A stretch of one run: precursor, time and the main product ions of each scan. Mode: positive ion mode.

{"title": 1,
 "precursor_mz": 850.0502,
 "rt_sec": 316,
 "masses": [280.8673,377.0431,406.7270,435.2533,454.6769,733.9997,740.8471,742.0162,771.6840,790.0457,801.0321,808.0096,808.4761,808.9928],
 "heights": [11.6,11.0,11.6,9.5,10.3,10.0,14.7,9.7,10.1,9.4,17.6,100.0,9.4,20.6]}

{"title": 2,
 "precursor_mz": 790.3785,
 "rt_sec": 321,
 "masses": [267.1235,343.9759,369.1815,387.1800,388.1815,404.2091,409.1614,455.1315,586.1115,610.6878,631.2925,691.1109,697.0123,712.8911],
 "heights": [27.9,6.1,9.7,61.5,8.3,7.3,100.0,5.4,6.6,4.9,5.7,5.6,5.0,5.5]}

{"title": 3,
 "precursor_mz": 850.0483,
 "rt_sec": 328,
 "masses": [207.0527,299.2539,364.9624,435.9923,483.8242,495.1124,516.8594,542.7261,570.0483,708.8776,754.8414,808.0004,809.0289,813.0589],
 "heights": [12.1,19.5,13.8,24.3,13.4,14.9,17.2,13.8,12.1,17.6,12.6,100.0,37.9,12.6]}

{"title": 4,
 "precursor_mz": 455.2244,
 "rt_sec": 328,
 "masses": [215.0608,267.0947,288.0565,289.9910,297.1263,307.8902,310.8336,314.7773,339.2143,345.9380,377.2980,379.2264,399.0078,455.2262],
 "heights": [10.3,16.6,12.9,10.1,18.4,14.9,10.1,16.6,11.2,11.0,14.4,12.3,11.8,100.0]}

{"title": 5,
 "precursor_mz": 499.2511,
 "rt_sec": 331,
 "masses": [203.1064,309.0015,320.0817,336.9871,362.9875,367.0638,384.8659,411.2134,415.9093,420.9781,433.1743,438.0041,460.1658,499.2519],
 "heights": [4.2,6.1,4.0,5.2,4.4,3.5,4.3,5.5,5.2,3.6,4.6,5.3,4.4,100.0]}

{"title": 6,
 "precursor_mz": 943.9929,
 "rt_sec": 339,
 "masses": [185.0345,344.7341,362.1132,469.2084,535.1418,569.0071,597.9478,599.9752,671.9141,710.7603,727.8022,909.4408,922.6127,943.9945],
 "heights": [19.8,23.2,19.4,17.9,17.4,17.4,17.7,19.2,20.8,21.1,18.3,18.3,19.6,100.0]}

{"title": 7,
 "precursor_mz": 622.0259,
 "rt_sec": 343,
 "masses": [186.1370,199.1122,299.2550,337.1691,399.2582,409.1676,422.9071,453.4543,475.9787,527.1074,537.2473,565.0378,595.0748,622.0297],
 "heights": [20.4,17.2,26.6,20.2,15.6,19.7,15.8,17.3,19.1,15.2,15.6,19.7,14.8,100.0]}

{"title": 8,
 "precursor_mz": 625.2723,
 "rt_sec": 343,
 "masses": [245.1515,264.1584,299.2576,300.2672,409.1782,414.2636,425.1881,443.1469,452.0002,503.0471,507.2483,567.2558,622.0212,623.0403],
 "heights": [24.3,17.3,100.0,42.4,91.5,16.3,16.7,27.0,24.3,15.8,16.7,18.1,47.9,18.6]}

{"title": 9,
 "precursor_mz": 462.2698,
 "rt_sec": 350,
 "masses": [173.0812,199.0972,216.0507,217.1055,218.1091,235.1167,255.1570,256.1560,273.1708,293.1743,345.1520,401.2115,445.2386,446.2419],
 "heights": [39.4,19.8,8.7,96.2,16.6,11.6,70.2,22.8,14.4,9.4,48.2,26.2,100.0,26.0]}

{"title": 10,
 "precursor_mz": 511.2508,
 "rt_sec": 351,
 "masses": [225.0574,226.9484,236.1163,263.0293,287.0325,309.1388,316.9916,334.0449,357.2395,373.9066,373.9516,380.0081,397.8779,511.2541],
 "heights": [16.4,16.1,12.4,11.0,8.9,10.2,8.1,15.9,9.7,7.3,11.5,9.1,12.9,100.0]}

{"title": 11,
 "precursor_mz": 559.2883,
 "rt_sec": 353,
 "masses": [257.0341,261.0420,272.8737,295.0126,299.2557,300.2647,328.9363,328.9982,373.0923,376.4442,417.9285,451.1025,452.1275,498.9829],
 "heights": [15.6,19.7,20.3,13.6,100.0,25.1,15.3,12.9,13.0,11.7,15.3,12.2,13.7,16.4]}

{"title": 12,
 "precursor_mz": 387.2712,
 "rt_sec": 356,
 "masses": [165.0257,187.1186,209.0876,236.9525,271.0521,271.2025,275.2094,307.1635,326.1283,327.2491,351.0257,367.1339,385.2178,387.2722],
 "heights": [15.0,14.2,10.6,14.5,11.6,8.8,10.3,8.9,12.0,10.4,8.7,8.5,13.1,100.0]}

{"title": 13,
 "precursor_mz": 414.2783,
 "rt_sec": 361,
 "masses": [179.0871,194.1070,217.9794,237.1286,238.1296,268.9055,275.0986,304.9914,315.1743,316.1755,323.1329,326.9575,354.1750,379.1555],
 "heights": [4.3,6.1,4.2,100.0,14.8,4.0,4.1,5.0,39.0,15.4,5.6,3.9,5.9,4.6]}

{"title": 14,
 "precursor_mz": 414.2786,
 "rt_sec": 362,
 "masses": [166.1047,181.0967,209.1327,237.1253,238.1310,239.1451,244.0835,245.0237,286.0204,313.2134,315.1755,316.1719,317.1793,341.2341],
 "heights": [4.0,4.7,20.2,100.0,10.1,8.2,4.5,3.4,3.1,4.3,49.0,13.5,4.5,3.8]}

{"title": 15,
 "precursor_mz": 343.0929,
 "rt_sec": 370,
 "masses": [202.0349,203.1058,227.1488,230.8510,233.9949,234.9836,261.0180,261.0726,262.0153,263.0118,273.0443,291.1703,297.2334,340.3246],
 "heights": [6.6,5.7,5.8,6.8,5.6,7.1,100.0,17.0,19.1,11.9,5.6,7.9,6.9,7.2]}

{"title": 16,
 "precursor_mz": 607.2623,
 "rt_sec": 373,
 "masses": [202.1127,231.0172,273.1134,282.0071,340.9044,368.2336,434.8523,447.0811,450.2127,468.8132,475.0236,549.0642,549.2647,607.2618],
 "heights": [3.6,3.7,3.3,2.9,4.2,4.1,3.0,3.9,3.2,3.1,3.4,3.0,2.9,100.0]}

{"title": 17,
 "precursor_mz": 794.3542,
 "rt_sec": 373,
 "masses": [216.1123,222.1334,321.1853,349.0740,352.2225,543.0227,551.1917,586.6589,587.7438,588.0526,673.3656,734.3328,735.3616,794.3572],
 "heights": [18.3,15.7,15.0,13.1,16.9,13.3,20.0,15.7,12.6,15.0,13.6,71.5,20.4,100.0]}

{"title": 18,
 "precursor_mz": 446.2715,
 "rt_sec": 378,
 "masses": [171.0721,180.0860,189.0827,201.0914,225.0975,242.1296,257.1273,268.1092,304.1590,304.6696,305.1599,324.2083,350.1849,367.2002],
 "heights": [18.7,19.9,21.3,12.4,24.3,23.0,11.6,49.9,49.7,37.4,22.4,53.0,100.0,11.7]}

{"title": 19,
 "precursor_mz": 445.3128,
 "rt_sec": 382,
 "masses": [185.0947,204.0456,208.0909,229.0885,237.9279,238.9716,245.1197,300.9443,339.9952,362.1870,377.1002,383.1635,424.1504,445.3147],
 "heights": [7.9,9.2,5.6,12.6,9.9,6.8,12.0,7.7,5.6,12.6,10.7,7.5,9.2,100.0]}

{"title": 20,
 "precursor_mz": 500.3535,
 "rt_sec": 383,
 "masses": [225.0928,245.2688,251.1435,263.1230,267.1376,271.9876,275.0307,297.1754,345.1888,358.9218,401.2501,403.2513,427.0249,437.1233],
 "heights": [26.3,9.8,10.0,10.5,49.0,12.0,9.6,13.5,11.7,10.2,100.0,10.0,10.7,11.1]}

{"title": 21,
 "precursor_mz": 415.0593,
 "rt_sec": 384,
 "masses": [174.0410,188.0519,189.0592,202.0670,230.0637,231.0679,248.0737,248.9292,251.0747,289.1335,295.0359,316.1049,370.3217,382.1200],
 "heights": [12.7,30.1,12.1,26.5,100.0,12.9,25.0,8.1,10.0,9.5,16.7,7.2,7.5,12.0]}

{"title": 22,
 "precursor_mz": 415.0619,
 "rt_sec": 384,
 "masses": [174.0363,179.9663,187.0427,202.0400,202.0670,204.0659,230.0624,237.0997,248.0883,276.8928,283.1711,285.0999,361.1627,367.2636],
 "heights": [23.9,17.8,17.0,16.9,45.3,15.7,100.0,16.7,24.3,15.3,16.2,15.7,16.1,16.1]}

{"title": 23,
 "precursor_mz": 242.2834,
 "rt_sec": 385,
 "masses": [242.2845],
 "heights": [100.0]}

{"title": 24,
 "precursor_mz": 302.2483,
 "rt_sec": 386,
 "masses": [184.8323,189.1165,191.1251,192.1731,203.1479,204.1367,212.2372,220.1708,221.1344,221.1728,235.1875,245.1866,247.1922,302.2449],
 "heights": [8.6,10.4,12.0,29.5,11.9,8.3,68.0,92.9,8.4,20.3,14.7,9.3,15.2,100.0]}

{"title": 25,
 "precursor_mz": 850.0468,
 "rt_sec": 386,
 "masses": [182.0556,182.0915,236.9351,426.8655,536.7966,563.9474,602.0152,615.2624,643.9571,702.9891,703.9212,706.7341,808.0024,808.9943],
 "heights": [15.0,14.4,18.0,12.4,12.4,15.5,12.4,12.4,16.0,14.6,14.8,14.1,100.0,14.1]}

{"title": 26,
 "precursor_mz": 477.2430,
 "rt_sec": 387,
 "masses": [184.1300,196.9616,222.0365,227.0262,232.8397,304.8468,332.1683,378.0446,386.0984,392.2785,397.1811,401.0959,431.1030,477.2427],
 "heights": [13.1,10.9,19.0,9.7,10.8,13.7,12.8,11.9,10.6,10.6,60.5,11.2,12.6,100.0]}

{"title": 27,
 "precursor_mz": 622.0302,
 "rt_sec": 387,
 "masses": [193.0095,198.9417,255.0216,274.9612,366.2180,393.9742,396.9698,419.9789,477.9896,540.0002,540.0375,619.2020,620.3095,622.0317],
 "heights": [15.3,18.0,15.0,13.5,15.0,12.3,34.5,14.0,12.8,27.6,15.1,12.6,13.0,100.0]}

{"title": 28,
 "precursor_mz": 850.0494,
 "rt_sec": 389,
 "masses": [168.0030,214.8502,324.9952,468.1263,493.1709,612.4133,613.3766,625.0650,683.0034,746.7860,748.0938,752.9500,808.0090,809.0030],
 "heights": [10.8,10.4,9.9,11.9,9.6,9.8,11.4,9.5,11.0,9.2,9.4,9.0,100.0,18.1]}

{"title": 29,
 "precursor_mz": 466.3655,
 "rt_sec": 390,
 "masses": [191.1458,197.9545,252.9960,255.0397,260.9491,297.2092,299.0469,307.0934,354.2431,363.0206,367.2610,368.2641,370.2663,447.2213],
 "heights": [12.1,18.5,12.6,17.2,12.9,13.9,10.3,12.1,11.9,12.7,100.0,41.6,10.8,14.4]}

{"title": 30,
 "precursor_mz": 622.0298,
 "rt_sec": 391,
 "masses": [251.0828,258.1398,272.2162,277.0898,286.9686,331.0292,390.0570,423.1540,457.9848,495.0528,511.0255,520.9789,540.0041,622.0262],
 "heights": [10.2,8.9,11.7,13.1,12.1,15.1,11.3,10.9,9.9,9.2,10.6,9.0,15.0,100.0]}

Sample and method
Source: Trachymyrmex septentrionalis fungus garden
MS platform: maXis
Extract: dichloromethane/methanol
Material: fungus garden
Method: C18 reversed phase, ESI, maXis Q-TOF
Project: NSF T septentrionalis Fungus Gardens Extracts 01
